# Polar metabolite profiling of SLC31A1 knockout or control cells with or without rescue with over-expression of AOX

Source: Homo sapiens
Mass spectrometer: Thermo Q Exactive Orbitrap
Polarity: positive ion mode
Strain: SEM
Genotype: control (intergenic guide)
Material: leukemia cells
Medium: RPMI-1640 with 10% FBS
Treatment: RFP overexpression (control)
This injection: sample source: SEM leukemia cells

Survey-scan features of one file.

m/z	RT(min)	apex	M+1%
359.058	8.82	8.2e4	-
205.082	8.82	8.0e4	-
233.113	8.82	7.9e4	-
414.059	8.82	7.5e4	-
166.098	8.82	7.3e4	-
206.066	8.85	3.7e5	-
431.078	8.85	1.7e5	-
92.016	8.85	1.5e5	-
598.099	8.85	1.3e5	-
430.063	8.85	1.3e5	-
171.055	8.85	1.2e5	-
128.026	8.85	1.0e5	-
329.047	8.85	8.2e4	-
101.017	8.85	7.6e4	-
83.270	8.85	5.6e4	-
72.081	8.87	3.7e5	-
288.069	8.87	3.5e5	-
292.114	8.87	2.8e5	-
97.026	8.87	2.7e5	-
218.066	8.87	2.7e5	-
98.984	8.87	2.3e5	-
337.086	8.87	1.9e5	-
248.035	8.87	1.8e5	-
160.060	8.87	1.8e5	-
373.036	8.87	1.6e5	-
373.074	8.87	1.4e5	-
87.016	8.87	1.4e5	-
442.117	8.87	1.2e5	-
119.035	8.87	1.2e5	-
435.018	8.87	1.2e5	-
234.061	8.87	1.2e5	-
551.073	8.87	1.1e5	-
370.096	8.87	9.5e4	-
196.060	8.87	8.1e4	-
309.226	8.87	7.9e4	-
286.113	8.87	6.9e4	-
291.082	8.90	3.4e5	-
314.108	8.90	1.9e5	-
424.107	8.90	1.7e5	-
270.054	8.90	1.6e5	-
258.054	8.90	1.6e5	-
408.112	8.90	1.5e5	-
531.092	8.90	1.4e5	-
584.067	8.90	1.4e5	-
693.130	8.90	1.2e5	-
320.060	8.90	9.4e4	-
126.055	8.90	8.9e4	-
395.025	8.90	7.5e4	-
147.028	8.92	2.7e5	-
347.096	8.92	2.6e5	-
130.040	8.92	1.8e5	-
695.127	8.92	1.7e5	-
113.023	8.92	1.1e5	-
558.164	8.92	1.1e5	-
143.082	8.92	1.1e5	-
434.110	8.92	9.0e4	-
73.789	8.92	9.0e4	-
375.051	8.92	8.6e4	-
351.056	8.92	6.8e4	-
312.092	8.94	2.5e5	-
327.070	8.94	2.0e5	-
410.072	8.94	1.4e5	-
279.159	8.94	1.2e5	-
458.085	8.94	9.3e4	-
743.086	8.94	8.8e4	-
271.043	8.94	8.3e4	-
428.138	8.97	3.4e5	-
112.039	8.97	1.7e5	-
789.124	8.97	1.2e5	-
178.123	8.97	1.2e5	-
259.092	8.97	1.2e5	-
163.133	8.97	1.0e5	-
387.089	8.97	9.2e4	-
381.101	8.97	7.9e4	-
378.101	8.97	6.8e4	-
363.091	8.99	3.9e5	-
370.050	8.99	2.8e5	-
181.097	8.99	2.6e5	-
73.790	8.99	2.6e5	-
848.125	8.99	2.6e5	-
85.052	8.99	2.3e5	-
460.054	8.99	1.7e5	-
507.126	8.99	1.5e5	-
153.066	8.99	1.2e5	-
200.068	8.99	8.9e4	-
385.073	8.99	7.6e4	-
73.901	8.99	6.0e4	-
130.058	9.02	3.2e5	-
158.154	9.02	3.1e5	-
147.086	9.02	2.3e5	-
281.061	9.02	2.2e5	-
102.128	9.02	2.2e5	-
141.139	9.02	8.9e4	-
115.050	9.02	8.7e4	-
279.090	9.02	6.0e4	-
414.123	9.04	1.7e5	-
539.172	9.04	1.6e5	-
416.087	9.04	1.6e5	-
301.113	9.04	1.1e5	-
244.081	9.04	9.5e4	-
